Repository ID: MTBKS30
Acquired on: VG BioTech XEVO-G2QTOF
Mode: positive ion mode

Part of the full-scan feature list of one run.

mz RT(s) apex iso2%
204.970 45 1.4e3 -
82.014 45 1.2e3 -
106.004 45 7.0e2 -
87.994 45 1.3e3 -
228.969 45 1.0e3 -
468.913 45 7.9e2 -
185.961 45 1.1e3 -
271.947 46 1.0e3 -
528.904 46 6.4e2 -
73.532 46 1.5e3 -
243.998 46 9.3e2 -
356.931 46 8.8e2 -
66.019 46 6.9e2 -
297.945 46 6.4e2 -
240.952 46 7.0e2 -
413.923 46 6.7e2 -
753.865 46 5.8e2 -
286.959 46 1.7e3 -
133.999 46 1.7e3 -
220.982 46 1.4e3 -
450.903 46 1.3e3 -
754.865 46 7.5e2 -
726.872 46 6.5e2 -
385.927 46 2.0e3 -
524.903 46 1.6e3 -
82.537 46 1.2e3 -
451.904 46 9.8e2 -
527.903 46 9.7e2 -
870.840 46 6.4e2 -
612.889 46 1.8e3 40
526.904 46 1.7e3 -
525.905 46 1.2e3 -
227.986 46 9.5e2 -
412.922 46 1.9e3 -
116.985 46 1.5e3 -
296.943 46 1.5e3 -
496.910 46 1.4e3 -
584.892 46 1.4e3 -
582.894 46 1.2e3 -
611.893 46 1.1e3 -
265.016 46 1.0e3 -
287.961 46 9.8e2 -
243.001 46 9.0e2 -
470.913 46 9.0e2 -
925.832 46 5.7e2 -
288.958 46 8.2e2 -
451.896 46 7.0e2 -
66.020 46 6.5e2 -
386.925 46 1.4e3 -
94.045 46 1.2e3 -
287.958 46 5.8e2 -
643.874 47 6.5e2 -
586.892 47 6.3e2 -
411.926 47 1.7e3 -
314.953 47 1.0e3 -
755.868 47 7.6e2 -
297.941 47 6.6e2 -
450.908 47 1.0e3 -
116.983 47 8.4e2 -
451.905 47 8.0e2 -
228.966 47 8.8e2 -
355.935 47 6.3e2 -
314.951 47 7.9e2 -
146.168 47 6.9e2 -
450.902 47 6.6e2 -
234.181 48 1.2e3 -
434.848 48 1.4e3 43
520.809 48 2.1e3 -
604.768 48 8.2e2 -
688.738 48 5.9e2 -
145.170 48 1.1e3 -
324.860 48 1.1e3 -
602.768 48 8.4e2 -
604.779 48 7.3e2 -
910.594 48 5.9e2 -
572.751 49 1.5e3 -
656.704 49 1.1e3 -
574.755 49 9.7e2 -
658.711 49 9.0e2 -
406.830 49 9.3e2 -
742.671 49 8.4e2 -
740.681 49 6.8e2 -
656.714 49 1.1e3 -
740.670 49 7.9e2 -
546.729 49 1.4e3 -
626.694 49 1.6e3 -
294.843 49 1.4e3 -
878.578 49 9.9e2 79
628.695 49 9.6e2 -
462.769 49 9.0e2 -
964.530 49 7.6e2 -
962.529 49 6.3e2 -
1132.454 49 6.0e2 -
712.650 49 7.5e2 -
1048.493 49 6.7e2 -
1138.413 49 5.8e2 -
374.808 49 1.9e3 -
710.658 49 1.3e3 -
884.542 49 7.9e2 -
718.609 50 1.1e3 -
800.583 50 9.3e2 -
886.530 50 8.5e2 -
970.489 50 7.1e2 -
794.618 50 8.3e2 -
884.526 50 7.6e2 -
382.763 50 2.1e3 -
634.649 50 1.4e3 -
718.602 50 8.5e2 -
1052.456 50 6.7e2 -
376.807 50 6.0e2 -
548.689 50 2.1e3 -
466.724 50 1.2e3 -
550.684 50 8.8e2 -
800.568 50 8.7e2 89
970.501 50 7.6e2 -
968.488 50 7.1e2 -
716.615 50 1.7e3 -
298.803 50 1.0e3 -
236.080 50 1.0e3 -
534.699 50 1.2e3 -
532.706 50 1.1e3 -
470.689 50 6.8e2 -
349.884 50 6.8e2 -
538.656 50 5.7e2 -
554.652 50 5.7e2 -
532.700 50 1.2e3 -
450.738 50 7.9e2 -
448.741 50 1.1e3 -
196.853 50 8.2e2 -
376.098 51 1.2e3 -
622.628 51 6.7e2 -
524.671 51 5.8e2 -
370.735 51 1.1e3 -
288.770 51 6.9e2 -
224.985 51 6.0e2 -
195.975 51 6.0e2 -
286.777 51 1.2e3 -
243.181 51 7.2e2 -
221.027 51 6.1e2 -
176.091 51 5.8e2 -
173.128 51 1.7e3 -
360.712 51 1.3e3 -
386.723 51 1.1e3 -
288.780 51 6.0e2 -
309.058 51 1.0e3 -
209.956 51 8.1e2 -
247.913 51 7.4e2 -
383.837 51 5.9e2 -
348.772 52 1.5e3 -
174.885 52 1.6e3 -
373.028 52 7.1e2 -
261.927 52 6.5e2 -
223.974 52 8.1e2 -
249.037 52 1.3e3 -
109.028 52 1.1e3 -
181.070 52 1.0e3 -
81.034 52 5.9e2 -
186.017 52 6.2e2 -
134.045 52 1.4e3 -
120.065 53 1.5e3 -
258.109 53 6.7e2 -
335.074 53 1.0e3 -
102.055 53 1.3e3 -
357.024 53 8.0e2 -
84.044 53 9.8e2 -
159.076 53 8.8e2 -
169.049 53 8.5e2 -
357.029 53 7.5e2 21
162.112 53 9.8e2 -
285.014 53 7.2e2 -
222.020 53 5.8e2 -
149.044 54 7.4e2 -
247.058 54 2.0e3 -
455.117 55 1.9e3 -
489.010 55 6.1e2 -
135.065 55 7.7e2 -
513.129 55 6.5e2 -
160.097 55 1.5e3 -
307.044 55 7.2e2 -
117.055 55 1.3e3 -
517.004 55 7.9e2 -
173.021 55 7.8e2 -
263.017 56 1.3e3 -
225.016 56 1.2e3 -
123.065 56 1.0e3 -
203.048 56 9.6e2 -
105.055 56 6.4e2 -
490.178 56 9.6e2 -
441.096 56 8.5e2 -
315.132 56 7.0e2 -
153.076 56 1.9e3 -
193.070 56 1.4e3 -
217.081 56 1.3e3 -
156.102 56 5.9e2 -
186.076 56 1.0e3 -
129.054 56 1.0e3 -
157.050 56 7.9e2 -
231.171 56 7.5e2 -
354.106 56 6.5e2 -
158.117 56 6.4e2 -
